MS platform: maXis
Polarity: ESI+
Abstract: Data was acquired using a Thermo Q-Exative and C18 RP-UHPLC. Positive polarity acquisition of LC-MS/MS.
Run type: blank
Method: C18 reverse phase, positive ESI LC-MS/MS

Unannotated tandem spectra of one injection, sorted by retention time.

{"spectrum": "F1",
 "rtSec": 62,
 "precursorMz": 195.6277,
 "mass_to_charge": [108.960, 116.986, 118.916, 120.952, 125.011, 138.960, 140.915, 143.025, 148.957, 155.920, 156.969, 162.973, 165.020, 167.983, 170.962, 174.981, 175.012, 176.987, 178.939, 179.024, 186.927, 193.026],
 "i": [10, 11, 13, 30, 13, 26, 9, 10, 12, 9, 28, 10, 12, 12, 18, 100, 12, 16, 14, 13, 10, 10]}

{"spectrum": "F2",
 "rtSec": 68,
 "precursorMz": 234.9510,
 "mass_to_charge": [121.960, 134.942, 150.914, 156.972, 158.032, 165.928, 167.100, 168.937, 168.976, 170.961, 177.045, 180.924, 181.970, 185.944, 188.990, 198.929, 199.928, 204.933, 216.939, 217.099, 222.935, 234.949],
 "i": [11, 20, 10, 13, 10, 10, 10, 16, 10, 14, 11, 14, 11, 10, 11, 31, 15, 9, 30, 14, 11, 100]}

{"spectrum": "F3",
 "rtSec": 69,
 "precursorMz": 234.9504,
 "mass_to_charge": [84.975, 95.089, 98.964, 100.954, 106.961, 137.096, 150.924, 150.968, 163.916, 168.978, 169.924, 183.952, 184.143, 198.929, 199.937, 200.947, 202.081, 211.937, 213.925, 216.941, 232.934, 234.950],
 "i": [10, 14, 11, 12, 11, 12, 13, 13, 12, 18, 10, 12, 11, 46, 11, 12, 11, 10, 16, 46, 12, 100]}

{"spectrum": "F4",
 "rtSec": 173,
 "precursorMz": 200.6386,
 "mass_to_charge": [79.988, 94.956, 107.051, 116.976, 122.948, 139.949, 140.958, 140.980, 150.952, 156.971, 157.960, 158.970, 158.991, 170.959, 174.984, 175.970, 176.980, 181.067, 181.908, 189.080, 194.914, 194.989],
 "i": [21, 15, 23, 15, 39, 20, 35, 14, 18, 34, 16, 25, 14, 17, 44, 16, 100, 15, 14, 15, 16, 29]}

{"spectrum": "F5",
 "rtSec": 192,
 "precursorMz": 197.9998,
 "mass_to_charge": [94.067, 98.975, 113.085, 115.053, 116.976, 120.952, 138.955, 138.964, 139.950, 140.958, 152.062, 156.969, 157.965, 158.969, 163.980, 174.974, 175.972, 176.958, 176.982, 186.932, 192.978, 195.045],
 "i": [8, 8, 11, 8, 8, 24, 13, 15, 12, 13, 8, 27, 14, 7, 7, 100, 10, 8, 22, 8, 11, 7]}

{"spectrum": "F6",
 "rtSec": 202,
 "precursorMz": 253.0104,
 "mass_to_charge": [98.987, 99.987, 121.136, 133.106, 138.962, 145.103, 147.095, 153.022, 154.079, 161.952, 176.937, 181.062, 185.903, 192.082, 198.924, 199.935, 213.918, 216.940, 227.050, 231.846, 232.937, 234.948],
 "i": [11, 12, 10, 10, 13, 10, 11, 11, 12, 12, 12, 11, 10, 10, 36, 10, 14, 44, 10, 10, 20, 100]}

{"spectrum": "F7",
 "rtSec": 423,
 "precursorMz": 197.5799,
 "mass_to_charge": [83.022, 95.085, 105.068, 111.011, 118.919, 129.022, 130.010, 130.039, 131.041, 134.156, 138.949, 138.979, 149.049, 152.040, 156.963, 167.072, 174.973, 175.025, 176.977, 181.049, 192.957, 196.076],
 "i": [11, 11, 16, 27, 17, 15, 15, 11, 21, 13, 25, 15, 17, 15, 25, 12, 100, 12, 28, 12, 12, 12]}

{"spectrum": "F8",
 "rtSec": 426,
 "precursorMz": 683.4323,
 "mass_to_charge": [245.226, 301.145, 311.019, 346.232, 360.829, 374.002, 399.250, 399.858, 402.358, 402.813, 405.855, 411.836, 422.899, 510.795, 511.294, 527.952, 529.282, 530.783, 539.923, 549.760, 574.203, 683.433],
 "i": [6, 5, 5, 5, 5, 6, 5, 5, 5, 6, 6, 5, 6, 7, 5, 5, 6, 6, 5, 5, 5, 100]}

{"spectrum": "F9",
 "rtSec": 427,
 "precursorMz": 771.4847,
 "mass_to_charge": [65.086, 183.001, 217.073, 337.172, 368.959, 386.007, 431.375, 456.836, 469.775, 494.183, 520.311, 543.815, 577.060, 581.266, 598.804, 607.793, 613.004, 616.060, 673.821, 701.296, 765.200, 771.482],
 "i": [12, 11, 9, 11, 12, 10, 9, 11, 10, 9, 10, 11, 10, 13, 9, 11, 11, 9, 9, 9, 9, 100]}

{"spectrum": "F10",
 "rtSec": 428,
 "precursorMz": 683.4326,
 "mass_to_charge": [175.130, 319.199, 325.240, 345.241, 374.182, 381.272, 381.862, 413.836, 414.831, 433.235, 478.084, 493.145, 504.123, 520.342, 525.165, 540.773, 587.099, 628.392, 636.025, 654.314, 676.781, 683.432],
 "i": [4, 4, 4, 5, 4, 4, 4, 6, 5, 6, 4, 5, 4, 5, 5, 5, 4, 4, 4, 5, 4, 100]}

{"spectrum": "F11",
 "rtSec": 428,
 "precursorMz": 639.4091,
 "mass_to_charge": [140.047, 171.065, 215.086, 222.905, 227.071, 270.920, 284.938, 299.141, 311.191, 320.902, 339.157, 339.218, 357.230, 357.984, 358.236, 359.221, 372.654, 382.461, 417.817, 491.703, 493.269, 639.406],
 "i": [7, 10, 8, 8, 7, 7, 8, 7, 9, 8, 8, 9, 18, 8, 12, 12, 8, 8, 7, 8, 8, 100]}

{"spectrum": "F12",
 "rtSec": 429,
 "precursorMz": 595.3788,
 "mass_to_charge": [95.082, 140.078, 142.061, 243.118, 245.080, 259.128, 260.069, 302.148, 317.108, 319.217, 360.372, 394.474, 410.840, 421.033, 441.316, 456.912, 458.133, 472.788, 512.779, 526.770, 534.261, 595.381],
 "i": [5, 6, 6, 6, 5, 5, 6, 8, 11, 6, 5, 6, 7, 6, 6, 6, 6, 5, 6, 5, 5, 100]}
